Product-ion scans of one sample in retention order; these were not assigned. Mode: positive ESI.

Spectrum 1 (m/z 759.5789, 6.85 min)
759.5739 13
756.5500 5
214.0838 3
185.0758 6
184.0733 100
124.9997 3

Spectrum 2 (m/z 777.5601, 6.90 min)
777.5663 5
775.5366 9
774.5368 14
773.5286 6
731.4950 4
731.4432 3
721.4789 8
719.4706 3
637.5542 5
636.5419 7
635.5438 9
634.4797 4
597.4897 8
576.5012 7
439.2266 4
390.2803 10
389.3040 6
387.2865 14
386.2740 4
385.2724 22
385.0961 3
371.7633 3
361.2751 4
337.2570 3
214.0885 5
185.0729 8
184.0732 100
163.0204 3
163.0042 4
146.9810 12
143.0857 5
135.0834 4
123.1147 4
91.0540 3
86.0977 5
85.1000 3

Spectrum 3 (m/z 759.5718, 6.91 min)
759.5750 20
756.5506 5
214.0850 3
185.0782 4
184.0735 100
125.0002 3

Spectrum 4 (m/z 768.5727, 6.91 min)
768.5681 24
766.6144 6
766.5597 15
765.5813 8
755.5360 5
754.5338 9
752.9695 5
725.5673 8
707.3580 6
629.5412 7
628.5266 22
627.5352 41
626.5573 5
626.5185 8
625.5267 18
624.5313 6
623.4995 5
609.5290 7
423.3509 5
395.3138 6
385.2691 7
382.8108 5
381.7883 6
365.2432 6
341.3069 16
339.2921 5
330.2801 9
308.2906 9
214.0794 5
205.1581 5
184.2123 7
184.0743 100
183.9486 6
146.1002 5
137.1308 7
129.1288 5

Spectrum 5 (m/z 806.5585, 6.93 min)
806.5626 11
804.5435 2
747.5054 2
623.4998 2
398.0158 2
185.0753 4
184.0738 100
146.9816 6
124.9988 5
93.0685 2
86.0949 3

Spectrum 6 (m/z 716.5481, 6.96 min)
716.5576 10
714.5486 5
705.5817 3
703.5714 5
577.5161 14
576.5082 5
575.5010 10
542.4966 3
339.2843 3
306.2782 6
282.2832 3
185.0713 4
184.0737 100
125.0032 3
105.9881 2
95.0846 2

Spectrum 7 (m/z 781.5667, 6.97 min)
721.4756 3
597.4880 4
185.0769 4
184.0733 100
146.9835 4
125.0012 5
86.0973 2

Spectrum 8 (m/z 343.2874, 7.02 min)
297.1929 5
265.2709 25
264.2682 75
224.1686 7
186.0759 4
185.0725 7
184.0727 100
184.0242 4
164.0804 7
163.0774 18
135.0975 6
125.0002 5
86.0988 7
85.1012 5
83.0893 7
79.0551 6

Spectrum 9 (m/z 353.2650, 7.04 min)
353.2682 6
343.7852 6
343.2865 10
338.3401 3
265.2704 17
264.2690 73
264.2321 6
257.2650 2
256.2574 4
239.2375 2
186.0769 2
185.0759 5
184.0732 100
125.0001 8
86.0954 4
85.1008 3
81.0695 4

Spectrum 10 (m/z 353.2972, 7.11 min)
343.7891 3
343.2859 7
331.3025 3
266.2783 4
265.2707 16
264.2689 52
256.2681 3
239.2435 2
185.0767 7
184.0747 100
125.0005 9
123.1162 3
95.0866 4

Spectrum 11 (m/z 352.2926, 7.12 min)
343.7869 4
343.2905 8
266.2790 2
265.2726 14
264.2691 59
256.2619 7
239.2324 3
185.0766 4
184.0736 100
124.9987 6
97.1009 2
86.0975 3
85.1031 3

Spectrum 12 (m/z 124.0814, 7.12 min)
124.0867 100
123.0892 11

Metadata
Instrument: impact
Study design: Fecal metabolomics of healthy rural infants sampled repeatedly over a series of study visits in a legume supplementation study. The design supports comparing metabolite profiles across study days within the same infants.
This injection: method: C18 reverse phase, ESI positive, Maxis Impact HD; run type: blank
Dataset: Malawi Legume Study
Keywords: Stool, metabolomics
Accession: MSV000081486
